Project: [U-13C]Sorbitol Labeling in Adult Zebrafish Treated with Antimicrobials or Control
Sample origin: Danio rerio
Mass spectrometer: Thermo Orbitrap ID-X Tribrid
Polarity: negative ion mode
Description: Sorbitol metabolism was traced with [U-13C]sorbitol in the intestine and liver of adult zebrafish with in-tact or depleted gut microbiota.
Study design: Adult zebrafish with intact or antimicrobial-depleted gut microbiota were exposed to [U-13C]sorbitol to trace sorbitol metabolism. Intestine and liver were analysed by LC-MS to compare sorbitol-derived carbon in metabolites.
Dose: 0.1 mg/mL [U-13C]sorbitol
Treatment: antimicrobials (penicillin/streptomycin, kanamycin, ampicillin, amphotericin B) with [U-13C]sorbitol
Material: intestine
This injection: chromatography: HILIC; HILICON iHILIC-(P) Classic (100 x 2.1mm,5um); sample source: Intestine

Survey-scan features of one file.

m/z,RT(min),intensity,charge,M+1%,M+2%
174.961,13.99,9.8e4,-,-,-
156.950,13.99,1.2e4,1,13,-
103.041,13.99,8.0e3,-,-,-
73.030,13.99,4.6e3,-,-,-
78.959,14.00,6.9e4,-,-,-
174.961,14.00,6.4e4,-,-,-
88.040,14.00,4.2e3,-,-,-
166.975,14.01,1.4e4,-,-,-
156.950,14.03,9.7e3,-,-,-
88.041,14.03,4.3e3,-,-,-
89.025,14.06,9.5e4,-,-,-
125.900,14.06,2.8e4,-,-,-
120.038,14.06,7.9e3,-,-,-
256.949,14.07,5.5e3,-,-,-
78.959,14.08,6.3e4,-,-,-
202.079,14.09,2.3e4,-,-,-
174.952,14.12,2.6e4,-,-,-
89.025,14.14,1.0e5,-,-,-
125.900,14.14,3.5e4,-,-,-
278.944,14.14,4.7e3,-,-,-
182.989,14.17,8.2e4,-,-,-
96.970,14.21,2.8e4,-,-,-
141.013,14.21,5.3e3,-,-,-
256.949,14.21,4.5e3,-,-,-
174.947,14.22,5.7e3,-,-,-
125.900,14.24,3.1e4,-,-,-
141.014,14.24,5.9e3,-,-,-
142.020,14.25,2.9e4,-,-,-
174.952,14.26,3.0e4,-,-,-
78.959,14.27,5.5e4,-,-,-
201.027,14.27,5.3e3,-,-,-
123.902,14.28,8.6e4,-,-,-
256.961,14.28,9.7e3,-,-,-
174.945,14.28,5.1e3,-,-,-
103.041,14.30,7.9e3,-,-,-
112.052,14.30,6.3e3,-,-,-
174.953,14.33,3.1e4,-,-,-
130.087,14.35,1.6e4,-,-,-
83.025,14.35,6.3e3,-,-,-
116.072,14.35,6.2e3,-,-,-
